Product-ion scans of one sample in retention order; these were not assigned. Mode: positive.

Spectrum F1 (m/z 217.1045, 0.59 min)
strong (>30%): 217.1045
medium (5-30%): 171.1162
weak (<5%): 67.8904 113.9529 123.0234 143.0844 143.9535 147.0224 155.0697 162.9264 171.0803 175.1098 189.0901 189.1272 191.0225 197.9879 199.1110 200.7951

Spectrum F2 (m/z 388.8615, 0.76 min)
strong (>30%): 186.1124 344.2234 352.2281 356.1908 370.1703 370.2078 371.1633
medium (5-30%): 72.9022 96.9216 164.9705 197.2432 230.1559 300.9600 329.1499 345.1816 345.2161 356.1543

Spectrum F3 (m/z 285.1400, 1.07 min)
strong (>30%): 285.1441
medium (5-30%): 197.0920 225.1240 239.1035 239.1384 252.1108 270.1211
weak (<5%): 89.0590 195.1122 211.1086 224.1148 226.1297 239.9822 241.0807 253.1166 267.0982 267.1349 272.2570

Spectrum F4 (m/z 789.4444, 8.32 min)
strong (>30%): 789.4441
weak (<5%): 275.6948

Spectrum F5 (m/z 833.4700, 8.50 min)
strong (>30%): 833.4695

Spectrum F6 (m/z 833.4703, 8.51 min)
strong (>30%): 833.4700

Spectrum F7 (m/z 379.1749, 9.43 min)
strong (>30%): 149.0231 193.0493 379.1720
medium (5-30%): 187.1113 215.1057 227.1051 231.1373 237.0747 255.1374 259.1316 273.1475 287.1640 297.1482 301.1439 315.1583 333.1706 335.0756 361.1619

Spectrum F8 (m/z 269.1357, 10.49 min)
strong (>30%): 269.1354
weak (<5%): 183.1161 185.0948 191.1054 195.1163 209.0985 209.1161 209.1323 213.0901 213.1262 223.1138 223.1493 227.1051 227.1422 241.0841 241.1198 241.1578 251.1459

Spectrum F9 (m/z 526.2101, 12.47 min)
strong (>30%): 254.0659 272.0767 307.0117 312.0536 383.0428 406.0956
medium (5-30%): 171.0470 288.0172 314.1237 315.1847 330.0647 364.0487 365.0331 490.1882
weak (<5%): 248.9911 316.1886 325.0220 401.0554

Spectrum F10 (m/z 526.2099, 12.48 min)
strong (>30%): 254.0660 272.0767 307.0117 312.0534 383.0428 406.0956
medium (5-30%): 171.0469 236.0229 288.0171 314.1231 315.1852 330.0636 364.0484 365.0324 490.1883
weak (<5%): 195.0836 248.9914 325.0227

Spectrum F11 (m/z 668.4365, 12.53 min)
strong (>30%): 88.0390 111.0801 121.1010 155.1068 175.1478 280.1904 298.2012 668.4271
medium (5-30%): 107.0850 119.0853 135.0806 135.1163 137.0958 149.0953 161.0957 167.1069 211.1320 238.1801

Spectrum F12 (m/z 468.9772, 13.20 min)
strong (>30%): 174.0675 468.9778
medium (5-30%): 169.0132 175.0751 186.0159 326.9515
weak (<5%): 170.0167 176.0789 187.0228 208.0366 209.0450 233.0446 300.9716 324.0627 325.0699 327.0502 341.0655 342.0724

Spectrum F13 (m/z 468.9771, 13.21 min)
strong (>30%): 174.0674 468.9776
medium (5-30%): 169.0131 175.0751 186.0158 326.9509
weak (<5%): 170.0166 176.0786 187.0229 209.0443 233.0441 296.0675 300.9718 324.0629 325.0692 327.0495 341.0652 342.0719

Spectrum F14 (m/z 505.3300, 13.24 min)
strong (>30%): 505.3340
medium (5-30%): 504.3221

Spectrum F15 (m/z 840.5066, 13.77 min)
strong (>30%): 840.5071
medium (5-30%): 375.1978 393.2101
weak (<5%): 408.0023

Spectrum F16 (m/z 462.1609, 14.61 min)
strong (>30%): 308.0615 402.1031
medium (5-30%): 268.9778 284.0250 285.0090 292.0302 303.0199 345.0093 361.0403 444.1499
weak (<5%): 171.0467 250.0738 286.9885 326.0721

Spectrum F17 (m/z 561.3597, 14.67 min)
strong (>30%): 561.3607

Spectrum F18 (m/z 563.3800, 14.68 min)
strong (>30%): 563.3748
weak (<5%): 292.0300 344.0251 386.0720

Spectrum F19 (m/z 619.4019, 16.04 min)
strong (>30%): 619.4022

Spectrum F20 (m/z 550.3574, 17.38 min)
strong (>30%): 149.0232 427.1382
medium (5-30%): 193.0493 217.0850 235.0972 341.0648 359.0755 383.1118 401.1185
weak (<5%): 69.0698 70.0789 147.0659 163.0390 215.1286 284.3226 305.1185 415.1425

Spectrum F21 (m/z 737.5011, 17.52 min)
strong (>30%): 737.5010
weak (<5%): 353.1697

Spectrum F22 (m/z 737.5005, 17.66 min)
strong (>30%): 737.5015
weak (<5%): 353.1723

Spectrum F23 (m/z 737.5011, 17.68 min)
strong (>30%): 737.5015

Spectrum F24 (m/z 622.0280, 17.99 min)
strong (>30%): 331.9536 393.9702 455.9870 475.9933 477.9888 540.0054 622.0286
medium (5-30%): 125.9914 269.9366 287.9472 289.9431 290.9267 333.9493 351.9601 413.9767 415.9720 457.9831 558.0160

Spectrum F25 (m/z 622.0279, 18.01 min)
strong (>30%): 331.9531 393.9698 455.9865 475.9930 477.9885 540.0049 622.0278
medium (5-30%): 125.9913 269.9364 287.9470 289.9429 290.9265 333.9488 351.9595 353.9551 413.9762 415.9716 558.0157

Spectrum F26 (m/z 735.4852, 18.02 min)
strong (>30%): 735.4852

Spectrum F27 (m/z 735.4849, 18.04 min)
strong (>30%): 735.4850

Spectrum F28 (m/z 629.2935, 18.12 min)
strong (>30%): 277.1157 303.0950 349.1886 451.1583 523.2305 629.2938
medium (5-30%): 278.1195 375.1671 497.2509
weak (<5%): 89.0596 292.1306 304.0995 350.1904 452.1604 524.2338 541.2458

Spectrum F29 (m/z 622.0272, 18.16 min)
strong (>30%): 331.9535 393.9694 455.9863 475.9917 477.9886 540.0048 622.0275
medium (5-30%): 125.9911 269.9375 287.9472 289.9436 290.9261 351.9593 353.9544 413.9753 415.9710 524.3121 558.0146

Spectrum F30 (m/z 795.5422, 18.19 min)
strong (>30%): 795.5432

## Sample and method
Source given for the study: environmental samples
Mass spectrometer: Q Exactive
Preparation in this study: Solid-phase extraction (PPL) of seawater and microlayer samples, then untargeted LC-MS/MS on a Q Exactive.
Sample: material: dissolved organic matter; setting: seaspray mesocosm; extract: solid-phase extraction (PPL)
Study: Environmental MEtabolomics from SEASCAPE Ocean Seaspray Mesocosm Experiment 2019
